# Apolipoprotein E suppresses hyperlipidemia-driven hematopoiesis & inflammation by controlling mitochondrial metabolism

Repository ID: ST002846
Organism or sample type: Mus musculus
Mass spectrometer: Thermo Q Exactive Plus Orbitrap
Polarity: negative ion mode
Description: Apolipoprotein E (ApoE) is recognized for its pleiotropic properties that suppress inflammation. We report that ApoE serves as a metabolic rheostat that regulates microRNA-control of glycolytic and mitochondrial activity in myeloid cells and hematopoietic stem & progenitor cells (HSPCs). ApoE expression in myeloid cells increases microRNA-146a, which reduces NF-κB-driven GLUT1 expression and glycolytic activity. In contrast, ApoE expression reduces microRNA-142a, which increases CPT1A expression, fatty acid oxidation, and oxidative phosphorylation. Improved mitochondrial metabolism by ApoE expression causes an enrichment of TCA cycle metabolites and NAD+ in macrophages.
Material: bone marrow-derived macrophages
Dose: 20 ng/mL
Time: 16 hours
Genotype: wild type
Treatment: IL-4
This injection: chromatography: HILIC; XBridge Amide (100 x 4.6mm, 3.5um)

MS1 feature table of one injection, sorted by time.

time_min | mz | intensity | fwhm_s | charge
5.88 | 171.8481 | 1.4e5 | 39 | -
5.88 | 269.1068 | 1.0e5 | 67 | -
5.88 | 119.0390 | 8.4e4 | 60 | -
5.88 | 173.3561 | 7.0e4 | 26 | -
5.88 | 202.1169 | 6.3e4 | 101 | -
5.88 | 61.0203 | 6.0e4 | 27 | -
5.88 | 364.9561 | 5.9e4 | 24 | -
5.88 | 362.9580 | 5.4e4 | 31 | -
5.88 | 138.0198 | 5.3e4 | 17 | -
5.88 | 236.9926 | 5.2e4 | 70 | -
5.91 | 169.0873 | 1.0e6 | 45 | -
5.91 | 231.1604 | 4.8e5 | 74 | -
5.91 | 217.1448 | 4.3e5 | 60 | 1
5.91 | 145.0564 | 1.6e5 | 24 | -
5.91 | 125.0974 | 1.5e5 | 26 | -
5.91 | 263.0443 | 1.3e5 | 31 | -
5.91 | 173.1108 | 1.0e5 | 10 | -
5.91 | 209.0952 | 7.0e4 | 36 | -
5.91 | 285.2075 | 6.5e4 | 15 | -
5.91 | 102.0642 | 5.8e4 | 24 | -
5.94 | 125.0610 | 3.3e5 | 60 | -
5.94 | 145.0449 | 1.7e5 | 31 | -
5.94 | 155.0829 | 1.2e5 | 26 | -
5.94 | 141.0246 | 1.0e5 | 26 | -
5.94 | 144.8682 | 9.7e4 | 26 | -
5.94 | 145.0985 | 8.8e4 | 43 | -
5.94 | 254.9683 | 8.4e4 | 106 | -
5.94 | 138.0564 | 6.7e4 | 48 | -
5.94 | 213.8261 | 6.5e4 | 34 | -
5.94 | 317.1611 | 5.6e4 | 14 | -
5.94 | 247.0746 | 5.2e4 | 17 | -
5.97 | 171.0305 | 1.3e5 | 26 | -
5.97 | 191.0565 | 1.1e5 | 50 | -
5.97 | 346.0156 | 1.0e5 | 15 | -
5.97 | 99.0816 | 8.9e4 | 57 | -
5.97 | 444.0527 | 7.3e4 | 22 | -
5.97 | 269.0396 | 7.0e4 | 17 | -
5.99 | 201.1136 | 6.0e5 | 108 | -
5.99 | 296.9295 | 2.7e5 | 22 | -
5.99 | 294.9315 | 2.6e5 | 22 | -
